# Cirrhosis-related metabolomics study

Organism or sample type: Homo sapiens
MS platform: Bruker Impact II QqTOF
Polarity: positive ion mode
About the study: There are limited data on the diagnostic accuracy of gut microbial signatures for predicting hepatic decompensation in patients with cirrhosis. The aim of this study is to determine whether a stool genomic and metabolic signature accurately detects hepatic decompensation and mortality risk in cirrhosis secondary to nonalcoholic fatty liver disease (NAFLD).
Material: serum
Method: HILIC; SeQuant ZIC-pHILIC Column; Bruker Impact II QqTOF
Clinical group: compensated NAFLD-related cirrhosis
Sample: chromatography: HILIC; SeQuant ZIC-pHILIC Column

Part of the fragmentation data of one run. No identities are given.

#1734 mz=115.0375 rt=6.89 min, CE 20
msms <- data.frame(mz = c(70.0656),
  intensity = c(9999))

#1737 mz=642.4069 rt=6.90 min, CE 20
msms <- data.frame(mz = c(414.2994, 432.3137, 627.9012, 628.4026),
  intensity = c(9999, 7099, 6308, 5693))

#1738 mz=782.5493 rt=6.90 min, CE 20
msms <- data.frame(mz = c(184.0733, 185.0770, 780.5549),
  intensity = c(9999, 602, 877))

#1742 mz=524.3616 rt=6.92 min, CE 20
msms <- data.frame(mz = c(86.0965, 104.1072, 105.1108, 184.0737, 185.0774, 258.1089, 504.3449, 506.3614, 521.3452, 522.3553),
  intensity = c(496, 9202, 543, 9999, 718, 328, 343, 540, 357, 7257))

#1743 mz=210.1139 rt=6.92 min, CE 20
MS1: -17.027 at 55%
msms <- data.frame(mz = c(101.0407),
  intensity = c(9999))

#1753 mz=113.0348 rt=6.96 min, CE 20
msms <- data.frame(mz = c(113.0355),
  intensity = c(9999))

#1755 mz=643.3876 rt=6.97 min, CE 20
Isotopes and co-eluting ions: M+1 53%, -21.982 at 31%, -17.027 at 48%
msms <- data.frame(mz = c(184.0757, 414.2985, 430.2998, 432.3108, 626.3561),
  intensity = c(4079, 9999, 5454, 9027, 5234))

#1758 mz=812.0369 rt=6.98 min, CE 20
msms <- data.frame(mz = c(184.0735, 795.0070, 809.5930),
  intensity = c(9999, 1738, 2385))

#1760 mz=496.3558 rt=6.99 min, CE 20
msms <- data.frame(mz = c(86.0966, 104.1071, 105.1111, 184.0738, 185.0772, 258.1096, 478.3300, 494.3254),
  intensity = c(401, 7616, 431, 9999, 589, 202, 618, 253))

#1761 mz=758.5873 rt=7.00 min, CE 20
msms <- data.frame(mz = c(137.0471, 184.0739, 185.0774, 518.3217, 738.9563, 756.5561),
  intensity = c(332, 9999, 382, 419, 270, 719))

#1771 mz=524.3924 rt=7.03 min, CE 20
msms <- data.frame(mz = c(86.0955, 104.1073, 105.1106, 184.0739, 185.0768, 258.1104, 341.3036, 504.3450, 506.3625, 521.3441, 522.3563),
  intensity = c(412, 8721, 564, 9999, 810, 270, 205, 454, 597, 347, 8291))

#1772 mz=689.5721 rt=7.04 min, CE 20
msms <- data.frame(mz = c(184.0738, 689.5627),
  intensity = c(9999, 4472))

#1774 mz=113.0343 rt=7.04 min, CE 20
msms <- data.frame(mz = c(70.0290, 113.0362),
  intensity = c(9999, 9760))

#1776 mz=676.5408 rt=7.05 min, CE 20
msms <- data.frame(mz = c(184.0733, 676.5447),
  intensity = c(9999, 1974))

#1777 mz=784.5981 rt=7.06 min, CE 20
msms <- data.frame(mz = c(184.0739, 782.5731),
  intensity = c(9999, 4514))

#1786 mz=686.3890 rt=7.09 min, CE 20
msms <- data.frame(mz = c(184.0730, 414.2999, 432.3117),
  intensity = c(9999, 3242, 4145))

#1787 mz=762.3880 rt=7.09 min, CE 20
msms <- data.frame(mz = c(137.0463, 184.0733, 185.0770, 518.3246, 759.5767, 760.5797, 762.3893),
  intensity = c(4152, 9999, 1557, 1922, 8158, 9252, 1153))

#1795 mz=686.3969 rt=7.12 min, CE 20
msms <- data.frame(mz = c(184.0733, 414.3055, 626.3538),
  intensity = c(9999, 4577, 3623))

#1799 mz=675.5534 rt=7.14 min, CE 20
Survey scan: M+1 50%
msms <- data.frame(mz = c(184.0736, 185.0769, 675.5449),
  intensity = c(9999, 734, 4997))

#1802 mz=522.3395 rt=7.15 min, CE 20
msms <- data.frame(mz = c(86.0965, 104.1072, 105.1107, 184.0737, 185.0773, 258.1102, 502.3269, 504.3452, 506.3597, 520.3403),
  intensity = c(473, 9564, 404, 9999, 414, 307, 417, 355, 501, 6830))

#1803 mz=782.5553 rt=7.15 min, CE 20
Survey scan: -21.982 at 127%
msms <- data.frame(mz = c(184.0739),
  intensity = c(9999))

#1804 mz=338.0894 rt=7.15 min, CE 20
msms <- data.frame(mz = c(162.0557, 338.0850),
  intensity = c(9999, 6796))

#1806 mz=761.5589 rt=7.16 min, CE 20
msms <- data.frame(mz = c(137.0470, 184.0742, 185.0769, 518.3186, 758.5687, 759.5735),
  intensity = c(1579, 9999, 1171, 655, 5546, 6039))

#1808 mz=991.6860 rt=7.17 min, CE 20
msms <- data.frame(mz = c(496.3393),
  intensity = c(9999))

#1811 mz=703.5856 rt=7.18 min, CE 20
msms <- data.frame(mz = c(184.0737, 185.0764, 701.5584, 703.5759),
  intensity = c(9999, 687, 1134, 5912))

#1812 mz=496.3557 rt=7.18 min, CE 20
msms <- data.frame(mz = c(86.0965, 104.1073, 105.1106, 184.0739, 185.0771, 258.1105, 313.2729, 478.3290, 479.3305, 494.3264),
  intensity = c(493, 8781, 433, 9999, 546, 245, 251, 848, 252, 285))

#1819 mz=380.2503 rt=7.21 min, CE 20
msms <- data.frame(mz = c(262.2532, 264.2693, 265.2728),
  intensity = c(2486, 9999, 2214))

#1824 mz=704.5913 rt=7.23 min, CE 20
msms <- data.frame(mz = c(184.0737, 185.0775, 496.3392, 701.5593, 702.5606),
  intensity = c(9999, 558, 205, 364, 537))

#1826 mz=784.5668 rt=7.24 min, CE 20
msms <- data.frame(mz = c(184.0741, 185.0751, 782.5680),
  intensity = c(9999, 657, 4643))

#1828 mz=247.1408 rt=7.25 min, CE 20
msms <- data.frame(mz = c(88.0752, 115.0498, 118.0654, 142.0664, 143.0733, 144.0813, 146.0608, 147.0638, 170.0603, 188.0711, 189.0738, 247.1446),
  intensity = c(407, 509, 2773, 397, 586, 2510, 9169, 1329, 612, 9999, 1224, 391))

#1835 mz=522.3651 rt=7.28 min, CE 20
msms <- data.frame(mz = c(86.0967, 104.1073, 105.1103, 184.0737, 185.0755, 258.1095, 502.3310, 504.3403, 506.3600, 520.3403),
  intensity = c(306, 8627, 482, 9999, 419, 379, 296, 282, 406, 5707))

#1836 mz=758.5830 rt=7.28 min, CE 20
msms <- data.frame(mz = c(184.0734, 185.0770, 756.5539),
  intensity = c(9999, 494, 423))

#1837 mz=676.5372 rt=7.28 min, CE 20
msms <- data.frame(mz = c(184.0737),
  intensity = c(9999))

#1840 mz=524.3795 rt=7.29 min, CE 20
msms <- data.frame(mz = c(86.0967, 104.1073, 105.1102, 184.0741, 185.0769, 186.0798, 258.1121, 341.3042, 504.3403, 506.3615, 521.3456, 522.3563, 524.3726),
  intensity = c(303, 5698, 324, 6337, 446, 139, 193, 143, 223, 461, 182, 4719, 9999))

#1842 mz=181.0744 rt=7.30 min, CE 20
msms <- data.frame(mz = c(124.0521),
  intensity = c(9999))

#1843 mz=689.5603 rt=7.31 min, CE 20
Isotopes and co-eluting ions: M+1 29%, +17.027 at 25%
msms <- data.frame(mz = c(184.0743, 689.5579),
  intensity = c(9999, 5248))

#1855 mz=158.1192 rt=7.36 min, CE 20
msms <- data.frame(mz = c(158.1173),
  intensity = c(9999))

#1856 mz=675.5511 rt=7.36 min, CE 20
msms <- data.frame(mz = c(184.0739, 675.5435),
  intensity = c(9999, 4672))

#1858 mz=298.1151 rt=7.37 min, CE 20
msms <- data.frame(mz = c(166.0728),
  intensity = c(9999))

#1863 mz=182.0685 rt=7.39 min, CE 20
msms <- data.frame(mz = c(182.0692),
  intensity = c(9999))

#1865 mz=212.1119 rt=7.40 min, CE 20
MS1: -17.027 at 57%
msms <- data.frame(mz = c(85.0283),
  intensity = c(9999))

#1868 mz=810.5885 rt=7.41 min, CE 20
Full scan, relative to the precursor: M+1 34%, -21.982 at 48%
msms <- data.frame(mz = c(184.0731, 807.5795, 808.5847, 810.5992),
  intensity = c(9999, 1617, 4553, 5214))

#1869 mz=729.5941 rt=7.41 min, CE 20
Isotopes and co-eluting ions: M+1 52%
msms <- data.frame(mz = c(184.0737, 729.5937),
  intensity = c(9999, 3073))

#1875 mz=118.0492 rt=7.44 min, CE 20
msms <- data.frame(mz = c(118.0878),
  intensity = c(9999))

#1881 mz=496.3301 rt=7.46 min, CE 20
msms <- data.frame(mz = c(86.0965, 104.1072, 105.1109, 125.0003, 184.0739, 185.0769, 258.1101, 313.2732, 478.3320, 479.3351, 494.3262),
  intensity = c(414, 8783, 399, 245, 9999, 568, 264, 284, 851, 244, 295))

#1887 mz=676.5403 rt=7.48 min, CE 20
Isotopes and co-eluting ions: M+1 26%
msms <- data.frame(mz = c(184.0738, 185.0762),
  intensity = c(9999, 741))

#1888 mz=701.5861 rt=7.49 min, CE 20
msms <- data.frame(mz = c(184.0738, 185.0763),
  intensity = c(9999, 540))

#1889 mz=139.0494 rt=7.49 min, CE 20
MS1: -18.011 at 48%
msms <- data.frame(mz = c(121.0398),
  intensity = c(9999))

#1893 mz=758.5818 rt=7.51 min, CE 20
msms <- data.frame(mz = c(184.0738, 185.0766, 756.5595, 758.5707),
  intensity = c(8383, 573, 457, 9999))

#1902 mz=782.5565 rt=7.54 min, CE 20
msms <- data.frame(mz = c(184.0733, 185.0770, 780.5483),
  intensity = c(9999, 570, 663))

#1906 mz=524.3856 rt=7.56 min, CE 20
msms <- data.frame(mz = c(86.0959, 104.1071, 105.1099, 184.0737, 185.0770, 258.1096, 341.3056, 504.3425, 506.3598, 507.3643, 521.3376, 522.3556),
  intensity = c(459, 9417, 648, 9999, 646, 279, 253, 415, 739, 299, 302, 6874))

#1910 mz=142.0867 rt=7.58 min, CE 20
msms <- data.frame(mz = c(96.0813, 142.0862),
  intensity = c(9999, 9564))

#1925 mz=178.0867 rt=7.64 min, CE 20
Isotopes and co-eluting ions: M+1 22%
msms <- data.frame(mz = c(178.0863),
  intensity = c(9999))

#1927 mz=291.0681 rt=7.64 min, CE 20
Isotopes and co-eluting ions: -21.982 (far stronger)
msms <- data.frame(mz = c(159.0288),
  intensity = c(9999))

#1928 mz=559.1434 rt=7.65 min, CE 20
msms <- data.frame(mz = c(159.0280, 291.0699),
  intensity = c(2780, 9999))

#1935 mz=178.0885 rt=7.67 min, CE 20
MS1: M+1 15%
msms <- data.frame(mz = c(132.0461, 178.0875),
  intensity = c(1080, 9999))

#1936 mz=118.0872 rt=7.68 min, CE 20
msms <- data.frame(mz = c(118.0872),
  intensity = c(9999))

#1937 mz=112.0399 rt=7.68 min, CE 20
msms <- data.frame(mz = c(95.0376),
  intensity = c(9999))

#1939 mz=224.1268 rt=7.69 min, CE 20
msms <- data.frame(mz = c(123.0450, 224.1305),
  intensity = c(9999, 4228))

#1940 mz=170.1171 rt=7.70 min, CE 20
msms <- data.frame(mz = c(170.1172),
  intensity = c(9999))

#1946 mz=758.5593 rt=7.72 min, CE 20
msms <- data.frame(mz = c(184.0737, 185.0763, 434.2051, 756.5551, 758.5691),
  intensity = c(7758, 603, 313, 483, 9999))

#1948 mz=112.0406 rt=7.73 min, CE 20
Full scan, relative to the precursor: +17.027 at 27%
msms <- data.frame(mz = c(95.0364, 112.0395),
  intensity = c(6908, 9999))

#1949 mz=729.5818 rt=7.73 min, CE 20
msms <- data.frame(mz = c(184.0741, 729.5900),
  intensity = c(9999, 3689))

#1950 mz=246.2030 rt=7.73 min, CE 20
msms <- data.frame(mz = c(188.0722, 246.2056),
  intensity = c(2783, 9999))

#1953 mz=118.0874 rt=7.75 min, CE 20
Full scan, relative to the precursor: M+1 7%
msms <- data.frame(mz = c(118.0866),
  intensity = c(9999))

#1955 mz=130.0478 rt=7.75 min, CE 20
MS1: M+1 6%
msms <- data.frame(mz = c(84.0444, 85.0483, 130.0509),
  intensity = c(9999, 275, 817))

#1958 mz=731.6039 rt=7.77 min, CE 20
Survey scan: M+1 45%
msms <- data.frame(mz = c(184.0736, 185.0757, 729.5939, 731.6035),
  intensity = c(9999, 918, 2512, 1997))

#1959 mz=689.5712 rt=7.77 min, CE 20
msms <- data.frame(mz = c(184.0733, 689.5630),
  intensity = c(9999, 4807))

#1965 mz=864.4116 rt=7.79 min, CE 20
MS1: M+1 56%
msms <- data.frame(mz = c(864.4084),
  intensity = c(9999))

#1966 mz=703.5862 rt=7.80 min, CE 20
msms <- data.frame(mz = c(184.0739, 185.0775, 701.5599),
  intensity = c(9999, 493, 1034))

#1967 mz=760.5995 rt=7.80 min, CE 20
msms <- data.frame(mz = c(184.0738, 185.0777, 434.2000, 496.3372, 758.5704),
  intensity = c(9999, 900, 770, 261, 9730))

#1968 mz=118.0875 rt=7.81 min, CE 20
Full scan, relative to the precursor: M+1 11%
msms <- data.frame(mz = c(118.0872),
  intensity = c(9999))

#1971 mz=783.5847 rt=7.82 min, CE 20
msms <- data.frame(mz = c(184.0738, 185.0781),
  intensity = c(9999, 483))

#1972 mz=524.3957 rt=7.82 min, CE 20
msms <- data.frame(mz = c(104.1073, 105.1100, 184.0737, 185.0785, 258.1093, 504.3431, 506.3608, 521.3430, 522.3555),
  intensity = c(8454, 546, 9999, 669, 267, 263, 636, 326, 7100))
